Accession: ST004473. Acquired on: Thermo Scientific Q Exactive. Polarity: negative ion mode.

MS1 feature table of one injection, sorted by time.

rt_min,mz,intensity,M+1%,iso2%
2.52,585.474,1.1e6,-,-
2.52,469.280,9.3e5,-,-
2.52,510.253,9.3e5,-,-
2.52,365.117,8.6e5,-,-
2.52,461.291,8.4e5,-,-
2.52,395.171,8.3e5,-,-
2.52,454.172,7.8e5,-,-
2.52,224.919,7.5e5,-,-
2.52,335.223,7.4e5,-,-
2.52,527.322,6.6e5,-,-
2.52,327.254,6.6e5,-,-
2.52,497.349,6.3e5,-,-
2.52,453.249,5.7e5,-,-
2.52,436.272,5.7e5,-,-
2.52,421.226,5.6e5,-,-
2.52,323.114,5.5e5,-,-
2.52,457.227,4.7e5,-,-
2.52,473.313,4.4e5,-,-
2.52,357.302,1.7e6,-,-
2.52,427.271,1.6e6,-,-
2.52,383.244,1.6e6,-,-
2.52,519.282,9.5e5,-,-
2.52,483.296,8.9e5,-,-
2.52,425.254,8.3e5,-,-
2.52,501.308,7.8e5,-,-
2.52,315.218,7.6e5,-,-
2.52,431.338,6.7e5,-,-
2.52,609.510,5.4e5,-,-
2.52,343.103,5.2e5,-,-
2.52,100.737,4.9e5,-,-
2.53,417.000,1.4e6,-,-
2.53,415.307,1.2e6,-,-
2.53,614.545,1.2e6,-,-
2.53,441.323,1.1e6,-,-
2.53,511.304,1.1e6,-,-
2.53,497.277,1.0e6,-,-
2.53,425.219,9.4e5,-,-
2.53,487.401,9.3e5,-,-
2.53,499.327,8.8e5,-,-
2.53,461.204,8.3e5,-,-
2.53,297.153,7.7e5,-,-
2.53,411.275,7.1e5,-,-
2.53,483.224,6.3e5,-,-
2.53,441.249,1.5e6,-,-
2.53,299.077,1.4e6,-,-
2.53,471.297,1.1e6,-,-
2.53,532.367,9.4e5,-,-
2.53,117.019,8.4e5,-,-
2.53,453.213,7.2e5,-,-
2.53,457.172,7.0e5,-,-
2.53,353.125,6.9e5,-,-
2.53,156.963,6.5e5,-,-
2.53,250.019,5.7e5,-,-
2.53,167.071,5.3e5,-,-
2.53,459.296,4.9e5,-,-
2.54,333.091,1.5e6,-,-
2.54,695.565,1.2e6,-,-
2.54,529.266,9.0e5,-,-
2.54,159.103,8.9e5,-,-
2.54,381.229,6.8e5,-,-
2.54,192.049,6.7e5,-,-
2.54,241.057,1.5e6,-,-
2.54,383.208,1.3e6,-,-
2.54,401.292,1.1e6,-,-
2.54,353.198,8.6e5,-,-
2.54,133.992,8.4e5,-,-
2.54,443.301,7.6e5,-,-
2.54,473.203,5.9e5,-,-
2.55,297.171,1.7e6,-,-
2.55,498.290,1.6e6,-,-
2.55,397.222,1.4e6,-,-
2.55,667.533,1.3e6,-,-
2.55,189.004,1.3e6,-,-
2.55,249.027,1.1e6,-,-
2.55,517.266,1.0e6,-,-
2.55,669.164,9.4e5,-,-
2.55,557.442,9.4e5,-,-
2.55,265.148,8.7e5,-,-
2.55,503.286,8.0e5,-,-
2.55,167.054,6.6e5,-,-
2.55,224.028,6.6e5,-,-
2.55,80.940,6.1e5,-,-
2.55,269.067,5.6e5,-,-
2.55,389.878,5.4e5,-,-
2.55,496.274,1.6e6,-,-
2.55,457.282,1.5e6,-,-
2.55,373.259,1.4e6,-,-
2.55,499.293,1.4e6,-,-
2.55,445.209,1.4e6,-,-
2.55,325.184,1.3e6,-,-
2.55,191.108,1.3e6,-,-
2.55,421.300,1.3e6,-,-
2.55,262.620,1.3e6,-,-
2.55,429.286,1.3e6,-,-
2.55,311.187,1.1e6,-,-
2.55,415.162,1.1e6,-,-
2.55,357.119,1.1e6,-,-
2.55,339.200,9.7e5,-,-
2.55,513.307,9.1e5,-,-
2.55,389.999,8.9e5,-,-
